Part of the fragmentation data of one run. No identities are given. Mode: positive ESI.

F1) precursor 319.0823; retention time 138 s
ProductMz | relative abundance
----- | -----
80.9241 | 3
99.0808 | 12
124.0098 | 4
124.9397 | 3
133.0630 | 26
155.1296 | 5
164.1666 | 7
165.0414 | 4
169.1430 | 4
178.1540 | 4
181.0823 | 5
189.1461 | 4
191.1522 | 4
199.1992 | 27
201.0453 | 5
207.1521 | 7
231.1691 | 7
241.2354 | 13
243.2501 | 27
256.2194 | 3
257.2718 | 4
258.9993 | 32
271.2851 | 6
272.2514 | 7
273.1852 | 21
274.9549 | 10
276.2113 | 11
277.0349 | 4
283.0932 | 16
287.0282 | 24
290.8760 | 10
296.2048 | 16
299.2628 | 12
300.3177 | 37
301.1505 | 100
302.2177 | 32

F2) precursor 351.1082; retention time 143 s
ProductMz | relative abundance
----- | -----
92.8868 | 25
123.0680 | 27
163.1163 | 41
171.1197 | 73
192.0958 | 100
210.1288 | 45
260.1203 | 26
282.6913 | 26
300.9265 | 29
331.9790 | 28

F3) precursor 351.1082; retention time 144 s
ProductMz | relative abundance
----- | -----
108.8963 | 6
123.1314 | 12
133.1586 | 5
149.1751 | 6
163.1869 | 18
171.1707 | 44
172.0508 | 7
180.2050 | 8
189.2001 | 3
192.1677 | 29
203.2282 | 5
210.1830 | 91
211.1816 | 36
212.1399 | 4
218.2361 | 26
219.1953 | 8
227.1413 | 4
238.0359 | 4
248.2586 | 3
260.1467 | 4
261.1714 | 3
267.1596 | 19
267.7807 | 5
283.1500 | 13
290.9757 | 16
292.9951 | 61
303.3342 | 16
308.2603 | 31
309.3425 | 16
315.1542 | 13
319.1740 | 22
331.3162 | 24
332.3256 | 62
333.2519 | 100
334.0963 | 15
341.6956 | 5

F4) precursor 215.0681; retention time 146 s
ProductMz | relative abundance
----- | -----
71.0645 | 7
83.0645 | 18
97.0377 | 10
101.0760 | 23
119.0587 | 100
137.1695 | 3
165.0389 | 12
183.1189 | 4
185.1096 | 3
197.0885 | 5

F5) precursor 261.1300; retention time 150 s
ProductMz | relative abundance
----- | -----
165.1200 | 2
183.0419 | 44
229.0198 | 49
243.2337 | 1
261.1331 | 100

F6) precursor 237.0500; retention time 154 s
ProductMz | relative abundance
----- | -----
87.1058 | 3
88.1037 | 1
95.1116 | 1
103.0699 | 1
104.1294 | 2
119.0352 | 6
138.0728 | 1
149.0680 | 1
152.1694 | 1
163.1731 | 7
177.1482 | 3
179.2137 | 2
195.0280 | 1
204.2006 | 1
205.0674 | 37
207.1862 | 1
209.2378 | 1
219.1920 | 14
237.0497 | 100

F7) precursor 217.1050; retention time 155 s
ProductMz | relative abundance
----- | -----
99.0714 | 3
111.1216 | 5
119.0221 | 12
120.8834 | 6
129.1653 | 5
133.0890 | 7
155.0360 | 88
157.1856 | 6
158.1909 | 3
173.1370 | 49
185.1574 | 6
189.0361 | 8
199.1326 | 100

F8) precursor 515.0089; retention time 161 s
ProductMz | relative abundance
----- | -----
104.9923 | 34
186.9958 | 100
268.9992 | 47

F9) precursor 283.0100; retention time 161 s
ProductMz | relative abundance
----- | -----
89.0671 | 57
133.0462 | 92
175.2171 | 2
177.0592 | 100
195.0972 | 20
221.1907 | 12
239.1569 | 15
265.1658 | 23

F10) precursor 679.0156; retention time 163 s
ProductMz | relative abundance
----- | -----
104.9922 | 11
186.9958 | 47
268.9991 | 100
351.0030 | 1

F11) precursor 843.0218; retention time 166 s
ProductMz | relative abundance
----- | -----
514.9993 | 16
597.0494 | 5
677.3630 | 2
679.0005 | 100
761.0123 | 39
783.5927 | 1
784.9835 | 2
825.6071 | 1

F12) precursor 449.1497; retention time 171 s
ProductMz | relative abundance
----- | -----
128.9538 | 2
147.1171 | 2
260.9929 | 9
337.0245 | 52
367.1856 | 2
393.0871 | 100
449.1466 | 17

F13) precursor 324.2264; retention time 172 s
ProductMz | relative abundance
----- | -----
249.2356 | 100
292.2829 | 2
306.2471 | 2

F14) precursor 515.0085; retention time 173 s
ProductMz | relative abundance
----- | -----
181.0521 | 18
193.1597 | 8
195.1441 | 8
209.1658 | 9
237.1816 | 10
239.1152 | 10
253.1938 | 12
267.0106 | 9
269.1780 | 10
309.1628 | 13
311.1353 | 20
313.1311 | 9
325.1728 | 19
327.1914 | 9
341.1880 | 15
351.1695 | 10
365.3373 | 9
367.2812 | 12
369.2856 | 20
371.2659 | 11
383.2430 | 17
385.2412 | 38
427.3466 | 24
432.9879 | 76
441.3058 | 18
443.7917 | 13
455.2634 | 31
457.0951 | 26
471.1120 | 9
479.2856 | 24
483.2916 | 22
496.4268 | 16
497.3530 | 100
498.3743 | 41
505.0306 | 11
506.4202 | 22

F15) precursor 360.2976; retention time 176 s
ProductMz | relative abundance
----- | -----
163.0949 | 1
269.2518 | 4
270.1967 | 100
274.9872 | 1
283.1654 | 2
285.2751 | 1
290.1240 | 3
301.1839 | 2
302.2470 | 3
313.2693 | 1
315.2953 | 1
316.1304 | 1
325.1960 | 4
328.2731 | 18
342.2534 | 3
343.1746 | 14

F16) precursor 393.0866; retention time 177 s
ProductMz | relative abundance
----- | -----
291.1719 | 1
305.2042 | 2
311.0730 | 2
318.2474 | 2
333.1662 | 6
335.2840 | 3
337.0115 | 100
337.9406 | 1
347.0811 | 2
357.2704 | 2
361.2201 | 2
374.2372 | 1
375.1862 | 10
376.1118 | 2

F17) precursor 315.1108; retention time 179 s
ProductMz | relative abundance
----- | -----
121.0649 | 46
150.1147 | 13
160.8753 | 13
182.0593 | 16
183.0631 | 17
187.0427 | 19
187.1124 | 100
217.1223 | 43
219.0410 | 32
227.1094 | 18
245.1569 | 21
255.1586 | 49
269.1907 | 23
273.1886 | 20
283.0114 | 84
283.1071 | 29
287.2014 | 21
297.1847 | 67

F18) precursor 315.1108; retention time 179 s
ProductMz | relative abundance
----- | -----
97.1361 | 4
98.9921 | 3
123.0675 | 3
133.1452 | 6
155.0798 | 3
165.0955 | 7
167.1711 | 4
181.1731 | 5
187.2184 | 16
199.1940 | 3
209.1018 | 13
216.1870 | 3
217.1234 | 15
226.2484 | 5
227.1187 | 8
229.2373 | 3
239.2068 | 5
240.1876 | 3
241.1699 | 5
245.1679 | 6
251.1158 | 3
253.1140 | 4
255.1229 | 28
256.0135 | 5
257.2406 | 12
259.1599 | 5
268.2615 | 5
269.1666 | 26
271.1420 | 5
273.2859 | 7
279.1533 | 9
283.2306 | 15
287.0221 | 17
296.2818 | 6
297.1838 | 100
298.2195 | 6

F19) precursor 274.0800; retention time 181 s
ProductMz | relative abundance
----- | -----
158.9933 | 1
239.1342 | 13
257.0919 | 100

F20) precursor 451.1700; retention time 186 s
ProductMz | relative abundance
----- | -----
117.0100 | 3
135.0206 | 3
147.0211 | 2
165.0314 | 17
175.0158 | 6
181.0266 | 2
231.0787 | 8
275.0689 | 4
283.1105 | 1
313.1207 | 5
321.0294 | 6
331.1310 | 100
339.0400 | 15
347.0805 | 2
369.1833 | 8
377.0923 | 43
387.1939 | 56
395.1024 | 91
433.1544 | 49

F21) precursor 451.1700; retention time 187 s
ProductMz | relative abundance
----- | -----
331.0692 | 4
339.0529 | 1
369.2145 | 1
377.1340 | 2
387.1552 | 50
391.2592 | 2
393.0402 | 1
394.2615 | 4
395.0841 | 100
433.1310 | 45
451.1735 | 13

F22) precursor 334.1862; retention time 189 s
ProductMz | relative abundance
----- | -----
95.1323 | 7
97.0462 | 28
99.0999 | 17
101.0315 | 25
109.0845 | 9
111.1356 | 11
113.0160 | 17
115.0731 | 23
125.0871 | 9
131.1312 | 7
139.1524 | 6
141.1431 | 12
149.0800 | 22
155.1496 | 5
156.9993 | 11
165.1438 | 5
167.1146 | 14
169.0663 | 19
171.1418 | 31
204.0533 | 10
257.2064 | 9
259.0614 | 4
271.1706 | 4
273.2941 | 4
274.1859 | 10
276.1844 | 4
288.2146 | 7
289.1763 | 8
291.2043 | 9
292.1196 | 10
298.3136 | 8
299.1974 | 10
302.2831 | 9
315.2763 | 11
316.2176 | 81
317.1530 | 100

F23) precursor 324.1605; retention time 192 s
ProductMz | relative abundance
----- | -----
210.1104 | 2
235.2249 | 1
249.2712 | 2
253.1461 | 2
254.2466 | 2
260.2397 | 4
263.1925 | 8
264.1778 | 5
265.2492 | 2
266.2295 | 4
278.2810 | 4
280.1661 | 4
282.2585 | 3
287.2047 | 2
288.2032 | 3
291.1385 | 100
292.1377 | 12
294.2496 | 9
296.1269 | 6
305.3129 | 3
306.2039 | 22
307.1949 | 10

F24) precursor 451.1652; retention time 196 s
ProductMz | relative abundance
----- | -----
331.1447 | 4
338.9637 | 2
377.1545 | 2
387.1821 | 49
387.7996 | 2
391.2752 | 2
393.1512 | 1
395.0894 | 100
395.7840 | 3
433.1406 | 48

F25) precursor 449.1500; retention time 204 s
ProductMz | relative abundance
----- | -----
104.8922 | 1
133.0865 | 1
147.1173 | 1
181.0625 | 2
260.9930 | 10
269.1313 | 3
329.1181 | 2
337.0247 | 35
353.1855 | 2
371.2012 | 3
393.0872 | 100
399.1494 | 2
449.1447 | 32

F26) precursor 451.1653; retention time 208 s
ProductMz | relative abundance
----- | -----
331.2184 | 4
338.9801 | 1
377.0627 | 2
387.1944 | 55
391.2068 | 1
395.0675 | 100
433.1276 | 46
442.0424 | 2
451.1676 | 12

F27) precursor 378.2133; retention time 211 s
ProductMz | relative abundance
----- | -----
90.9767 | 29
97.0647 | 95
99.0439 | 78
115.0759 | 49
117.0101 | 100
124.9886 | 34
147.0211 | 48
176.0193 | 35
187.8339 | 38
250.8202 | 34
274.0845 | 34
322.0314 | 46
360.1816 | 40
360.2195 | 33
360.2859 | 40

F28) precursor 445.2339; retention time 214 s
ProductMz | relative abundance
----- | -----
181.0621 | 1
193.1350 | 1
253.2050 | 2
255.2624 | 2
271.2089 | 6
288.2038 | 1
297.2397 | 1
313.2662 | 3
315.1869 | 2
316.2095 | 1
345.2563 | 1
355.2438 | 1
357.2516 | 3
369.2617 | 1
373.2878 | 1
383.2024 | 1
385.2709 | 5
387.2826 | 3
399.2765 | 3
401.3207 | 3
403.0554 | 1
409.1753 | 3
410.2310 | 1
413.2251 | 2
426.4032 | 1
427.3158 | 31
428.3013 | 100
428.9960 | 15
429.6743 | 1

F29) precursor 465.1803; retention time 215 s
ProductMz | relative abundance
----- | -----
331.1211 | 4
369.1480 | 1
377.0331 | 3
387.1853 | 67
409.0426 | 50
409.7118 | 1
433.1490 | 100
447.2712 | 2

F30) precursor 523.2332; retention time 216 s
ProductMz | relative abundance
----- | -----
227.0295 | 4
267.1767 | 4
315.0570 | 4
333.2689 | 4
337.2229 | 7
365.2537 | 5
379.3309 | 4
403.2308 | 5
405.3228 | 5
415.1997 | 9
419.2078 | 3
425.1838 | 7
433.0173 | 7
435.3113 | 9
438.9128 | 5
441.2213 | 6
448.3299 | 3
449.2815 | 3
451.4844 | 4
458.9276 | 8
462.5598 | 5
463.3267 | 25
465.1884 | 100
466.1276 | 5
467.1682 | 3
477.4238 | 5
479.4184 | 5
487.3626 | 7
488.4055 | 7
491.3805 | 5
504.4908 | 12
505.3967 | 58
506.3031 | 26
514.6144 | 34
515.3710 | 5
517.2434 | 7

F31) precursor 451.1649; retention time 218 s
ProductMz | relative abundance
----- | -----
331.1569 | 4
339.0421 | 1
377.0752 | 2
387.1718 | 53
391.1101 | 1
395.0576 | 100
433.1399 | 46

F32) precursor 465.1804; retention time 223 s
ProductMz | relative abundance
----- | -----
331.1619 | 4
369.2272 | 1
377.1175 | 2
387.2137 | 64
387.8535 | 2
408.3597 | 2
409.1483 | 38
433.1848 | 100

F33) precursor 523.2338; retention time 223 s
ProductMz | relative abundance
----- | -----
291.2506 | 2
300.6967 | 2
322.9630 | 3
337.3073 | 6
351.6593 | 3
365.2516 | 3
367.2062 | 2
379.3741 | 2
391.6724 | 3
393.3753 | 2
409.3160 | 2
415.3673 | 7
419.3091 | 3
429.2459 | 2
435.3295 | 7
444.1158 | 12
450.4212 | 3
457.8118 | 2
458.9028 | 20
459.8462 | 2
461.3375 | 5
463.2958 | 26
465.1876 | 100
466.4202 | 3
467.2912 | 3
479.3704 | 3
487.3164 | 4
491.2849 | 2
504.4947 | 3
505.3855 | 26
506.2623 | 11
509.7170 | 4
512.1750 | 4
514.8577 | 6
517.7212 | 2
521.1399 | 2

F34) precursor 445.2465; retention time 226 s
ProductMz | relative abundance
----- | -----
227.1396 | 2
239.1766 | 1
253.0936 | 1
255.2072 | 2
271.1771 | 5
283.2954 | 2
297.2296 | 1
313.0702 | 2
315.1202 | 1
329.2634 | 2
347.0671 | 1
357.2095 | 2
369.1530 | 1
371.1404 | 2
382.2489 | 1
385.1699 | 3
387.1481 | 3
389.2220 | 1
393.1837 | 2
399.2903 | 3
401.2152 | 2
409.3141 | 3
410.2537 | 2
413.2402 | 1
427.2564 | 55
428.2812 | 100
429.1964 | 10
436.8570 | 2

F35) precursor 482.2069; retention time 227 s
ProductMz | relative abundance
----- | -----
234.0053 | 1
283.2268 | 2
323.2921 | 1
324.2725 | 1
335.4039 | 3
349.2988 | 1
373.4488 | 3
381.2531 | 2
394.1477 | 1
397.2408 | 1
401.3416 | 1
404.2296 | 3
407.3340 | 2
409.1108 | 2
419.3110 | 5
421.3298 | 2
422.2976 | 3
423.2157 | 5
424.2458 | 2
425.1358 | 7
426.1610 | 5
434.4712 | 2
435.4744 | 1
438.3516 | 1
439.1444 | 1
440.1338 | 10
440.9451 | 2
447.3273 | 3
450.2539 | 1
463.3591 | 5
464.4382 | 28
465.2269 | 100
470.4780 | 1
473.3573 | 2
474.3536 | 1

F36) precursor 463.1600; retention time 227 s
ProductMz | relative abundance
----- | -----
147.1172 | 2
177.0311 | 1
275.0086 | 16
351.0399 | 21
407.1028 | 100
463.1668 | 39

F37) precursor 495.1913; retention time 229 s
ProductMz | relative abundance
----- | -----
195.0054 | 1
313.1134 | 1
369.1897 | 13
383.0724 | 1
439.1020 | 100
439.9680 | 1
477.2769 | 1

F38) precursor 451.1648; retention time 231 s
ProductMz | relative abundance
----- | -----
331.1237 | 4
339.0450 | 2
377.0940 | 2
387.1703 | 53
387.8903 | 2
395.0679 | 100
395.7055 | 3
433.1498 | 48
434.4085 | 1

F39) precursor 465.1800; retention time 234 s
ProductMz | relative abundance
----- | -----
331.1089 | 4
377.1082 | 2
387.1897 | 64
408.1935 | 2
409.1244 | 38
433.1662 | 100
465.1822 | 4

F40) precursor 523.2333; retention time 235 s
ProductMz | relative abundance
----- | -----
109.0830 | 1
137.1547 | 2
213.2347 | 1
236.0251 | 1
241.2029 | 2
257.2385 | 1
265.0653 | 1
271.2748 | 2
280.9319 | 2
285.2711 | 1
293.2089 | 1
319.1436 | 1
320.1464 | 1
334.9432 | 1
350.2512 | 2
360.3228 | 1
371.2099 | 3
393.1452 | 1
393.9780 | 1
405.1593 | 1
415.7032 | 2
419.3450 | 1
423.3661 | 3
443.1733 | 1
463.1687 | 5
463.9248 | 4
465.1526 | 100
477.4480 | 2
478.1756 | 1
488.4384 | 2
504.1989 | 2
505.2813 | 12
506.2072 | 8
514.0908 | 8
514.9961 | 36
516.6749 | 2

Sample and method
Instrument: LTQ Velos ETD
Run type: pooled QC
Method: lipidomics LC-MS/MS positive mode
Title: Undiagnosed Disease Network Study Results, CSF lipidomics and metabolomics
